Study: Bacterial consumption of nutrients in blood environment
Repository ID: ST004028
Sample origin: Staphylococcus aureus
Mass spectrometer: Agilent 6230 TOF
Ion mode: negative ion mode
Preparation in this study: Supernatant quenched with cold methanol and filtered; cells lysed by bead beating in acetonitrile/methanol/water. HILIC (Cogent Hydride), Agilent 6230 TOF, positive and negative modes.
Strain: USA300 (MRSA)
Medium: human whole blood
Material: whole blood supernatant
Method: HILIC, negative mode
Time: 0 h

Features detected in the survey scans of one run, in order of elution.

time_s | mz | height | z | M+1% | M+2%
132 | 1011.652 | 1.2e4 | 1 | 74 | -
132 | 345.034 | 1.1e4 | - | - | -
132 | 252.920 | 1.1e4 | - | - | -
132 | 792.408 | 1.0e4 | - | - | -
132 | 810.178 | 1.0e4 | - | - | -
132 | 1025.666 | 1.0e4 | - | - | -
132 | 557.258 | 9.2e3 | - | - | -
132 | 834.467 | 7.9e3 | - | - | -
132 | 362.029 | 7.6e3 | - | - | -
133 | 642.300 | 2.2e4 | - | - | -
133 | 765.211 | 1.7e4 | - | - | -
133 | 260.987 | 1.4e4 | - | - | -
133 | 711.106 | 1.3e4 | - | - | -
133 | 807.439 | 1.2e4 | - | - | -
133 | 792.415 | 1.1e4 | - | - | -
133 | 737.376 | 1.0e4 | - | - | -
133 | 295.129 | 8.4e3 | - | - | -
134 | 634.288 | 3.9e4 | 1 | 40 | -
134 | 699.189 | 3.3e4 | - | - | -
134 | 628.287 | 2.9e4 | - | - | -
134 | 551.247 | 2.3e4 | - | - | -
134 | 565.262 | 1.9e4 | - | - | -
134 | 721.375 | 1.7e4 | - | - | -
134 | 156.997 | 1.6e4 | - | - | -
134 | 648.301 | 1.4e4 | - | - | -
134 | 629.277 | 1.4e4 | - | - | -
134 | 223.039 | 1.3e4 | - | - | -
134 | 600.276 | 1.2e4 | - | - | -
134 | 189.024 | 1.1e4 | - | - | -
134 | 545.241 | 1.1e4 | - | - | -
134 | 699.316 | 1.1e4 | - | - | -
134 | 531.227 | 9.6e3 | - | - | -
134 | 613.141 | 8.2e3 | - | - | -
134 | 724.353 | 8.2e3 | - | - | -
134 | 709.252 | 7.9e3 | - | - | -
134 | 637.283 | 7.8e3 | - | - | -
134 | 372.088 | 7.8e3 | - | - | -
134 | 696.338 | 7.0e3 | - | - | -
135 | 537.896 | 2.1e4 | - | - | -
135 | 711.331 | 1.0e4 | - | - | -
135 | 603.226 | 1.0e4 | - | - | -
135 | 657.312 | 8.8e3 | - | - | -
136 | 341.942 | 2.5e4 | - | - | -
136 | 439.920 | 2.5e4 | - | - | -
136 | 540.234 | 2.1e4 | - | - | -
136 | 229.042 | 2.1e4 | - | - | -
136 | 662.911 | 2.0e4 | - | - | -
136 | 619.272 | 1.0e4 | - | - | -
136 | 130.949 | 8.7e3 | - | - | -
136 | 247.026 | 7.5e3 | - | - | -
136 | 187.941 | 6.4e3 | - | - | -
137 | 304.069 | 3.6e4 | - | - | -
137 | 319.960 | 2.3e4 | - | - | -
137 | 243.966 | 2.1e4 | - | - | -
137 | 447.205 | 2.0e4 | - | - | -
137 | 564.934 | 2.0e4 | - | - | -
137 | 601.220 | 1.3e4 | - | - | -
137 | 611.266 | 1.0e4 | - | - | -
137 | 138.885 | 7.0e3 | - | - | -
138 | 260.044 | 3.1e4 | - | - | -
138 | 367.093 | 2.7e4 | - | - | -
138 | 223.984 | 2.1e4 | - | - | -
138 | 433.114 | 2.0e4 | - | - | -
138 | 466.957 | 1.9e4 | - | - | -
138 | 667.968 | 1.8e4 | - | - | -
138 | 689.947 | 1.4e4 | - | - | -
138 | 944.439 | 9.1e3 | - | - | -
138 | 369.084 | 6.6e3 | - | - | -
139 | 493.995 | 2.1e4 | - | - | -
139 | 591.971 | 1.7e4 | - | - | -
139 | 569.989 | 1.6e4 | - | - | -
139 | 510.148 | 1.4e4 | - | - | -
139 | 716.984 | 9.9e3 | - | - | -
139 | 814.968 | 9.1e3 | - | - | -
139 | 181.967 | 9.0e3 | - | - | -
139 | 676.295 | 8.4e3 | - | - | -
139 | 286.978 | 7.8e3 | - | - | -
139 | 939.984 | 7.5e3 | - | - | -
139 | 918.003 | 6.9e3 | - | - | -
140 | 271.003 | 3.3e4 | - | - | -
140 | 695.003 | 2.3e4 | - | - | -
140 | 820.018 | 2.2e4 | - | - | -
140 | 453.108 | 1.7e4 | - | - | -
140 | 510.074 | 1.6e4 | - | - | -
140 | 1045.014 | 8.7e3 | - | - | -
140 | 822.018 | 7.7e3 | - | - | -
140 | 448.042 | 6.5e3 | - | - | -
141 | 847.056 | 2.0e4 | - | - | -
141 | 945.038 | 1.2e4 | - | - | -
141 | 744.023 | 1.1e4 | - | - | -
141 | 874.095 | 1.0e4 | - | - | -
141 | 842.001 | 1.0e4 | - | - | -
141 | 869.039 | 8.9e3 | - | - | -
141 | 1092.049 | 8.0e3 | - | - | -
141 | 771.055 | 7.3e3 | - | - | -
141 | 849.054 | 7.0e3 | - | - | -
142 | 722.041 | 2.8e4 | 1 | 22 | 29
142 | 841.166 | 2.5e4 | 1 | 34 | 32
142 | 624.065 | 2.5e4 | 1 | 24 | 27
142 | 619.007 | 1.9e4 | - | - | -
142 | 749.078 | 1.6e4 | - | - | -
142 | 939.142 | 1.4e4 | - | - | -
142 | 521.030 | 1.3e4 | - | - | -
142 | 966.166 | 1.2e4 | - | - | -
142 | 345.094 | 1.1e4 | - | - | -
142 | 396.021 | 9.7e3 | - | - | -
142 | 972.076 | 8.7e3 | - | - | -
142 | 961.119 | 8.4e3 | - | - | -
142 | 646.045 | 8.2e3 | - | - | -
142 | 1189.170 | 7.5e3 | - | - | -
142 | 999.111 | 6.2e3 | - | - | -
143 | 126.003 | 3.7e4 | - | - | -
143 | 814.128 | 2.3e4 | 1 | 30 | 26
143 | 1064.157 | 1.2e4 | - | - | -
143 | 254.982 | 1.1e4 | - | - | -
143 | 738.134 | 7.0e3 | - | - | -
143 | 716.154 | 6.2e3 | - | - | -
144 | 613.121 | 2.2e4 | - | - | -
144 | 455.103 | 1.6e4 | - | - | -
144 | 912.106 | 1.2e4 | - | - | -
144 | 836.109 | 1.1e4 | - | - | -
144 | 1059.098 | 8.6e3 | - | - | -
144 | 863.142 | 8.5e3 | - | - | -
145 | 306.084 | 1.6e4 | - | - | -
145 | 469.111 | 1.2e4 | - | - | -
145 | 464.211 | 1.1e4 | - | - | -
145 | 781.202 | 9.7e3 | - | - | -
145 | 934.087 | 8.7e3 | - | - | -
145 | 719.203 | 8.4e3 | - | - | -
145 | 689.118 | 6.9e3 | - | - | -
145 | 271.997 | 6.5e3 | - | - | -
146 | 598.214 | 2.5e4 | - | - | -
146 | 380.086 | 1.5e4 | - | - | -
146 | 683.312 | 1.1e4 | - | - | -
146 | 524.085 | 1.1e4 | - | - | -
146 | 308.093 | 1.1e4 | - | - | -
146 | 406.080 | 1.0e4 | - | - | -
146 | 809.073 | 1.0e4 | - | - | -
146 | 662.076 | 1.0e4 | - | - | -
146 | 711.096 | 9.6e3 | - | - | -
146 | 599.234 | 7.0e3 | - | - | -
147 | 583.286 | 2.7e4 | 1 | 43 | -
147 | 452.047 | 2.7e4 | - | - | -
147 | 294.066 | 2.0e4 | - | - | -
147 | 684.058 | 1.4e4 | - | - | -
147 | 907.051 | 1.0e4 | - | - | -
147 | 385.134 | 9.9e3 | - | - | -
147 | 686.159 | 8.6e3 | - | - | -
147 | 480.222 | 8.0e3 | - | - | -
147 | 621.267 | 7.7e3 | - | - | -
147 | 148.958 | 7.0e3 | - | - | -
147 | 283.066 | 6.2e3 | - | - | -
148 | 479.228 | 2.7e4 | - | - | -
148 | 133.944 | 1.7e4 | - | - | -
148 | 279.048 | 1.4e4 | - | - | -
148 | 570.265 | 1.4e4 | - | - | -
148 | 355.076 | 1.4e4 | - | - | -
148 | 782.035 | 1.1e4 | - | - | -
148 | 319.085 | 1.0e4 | - | - | -
148 | 584.163 | 6.8e3 | - | - | -
149 | 244.064 | 1.3e4 | - | - | -
149 | 497.048 | 1.1e4 | - | - | -
149 | 662.912 | 1.0e4 | - | - | -
149 | 389.102 | 6.4e3 | - | - | -
149 | 492.220 | 6.3e3 | - | - | -
150 | 693.250 | 2.5e4 | - | - | -
150 | 173.982 | 2.2e4 | - | - | -
150 | 505.243 | 1.9e4 | - | - | -
150 | 657.019 | 1.7e4 | - | - | -
150 | 439.919 | 1.7e4 | - | - | -
150 | 390.871 | 1.2e4 | - | - | -
150 | 173.014 | 1.1e4 | - | - | -
150 | 533.247 | 1.1e4 | - | - | -
150 | 515.162 | 1.0e4 | - | - | -
150 | 291.059 | 9.5e3 | - | - | -
150 | 547.265 | 9.1e3 | - | - | -
150 | 503.182 | 8.6e3 | - | - | -
150 | 277.046 | 8.6e3 | - | - | -
150 | 365.099 | 7.8e3 | - | - | -
150 | 214.922 | 7.5e3 | - | - | -
150 | 549.127 | 6.8e3 | - | - | -
150 | 309.143 | 6.7e3 | - | - | -
150 | 524.276 | 6.6e3 | - | - | -
150 | 218.967 | 6.4e3 | - | - | -
151 | 196.896 | 3.0e4 | - | - | -
151 | 487.130 | 2.7e4 | 1 | 31 | -
151 | 501.143 | 2.2e4 | - | - | -
151 | 771.500 | 2.1e4 | 1 | 51 | -
151 | 595.271 | 2.1e4 | - | - | -
151 | 625.288 | 2.0e4 | 1 | 38 | 33
151 | 442.018 | 1.8e4 | - | - | -
151 | 344.048 | 1.6e4 | - | - | -
151 | 154.968 | 1.6e4 | - | - | -
151 | 412.881 | 1.6e4 | - | - | -
151 | 314.904 | 1.6e4 | - | - | -
151 | 176.943 | 1.5e4 | - | - | -
151 | 500.275 | 1.5e4 | - | - | -
151 | 480.306 | 1.5e4 | - | - | -
151 | 598.253 | 1.4e4 | 1 | 45 | -
151 | 559.046 | 1.2e4 | - | - | -
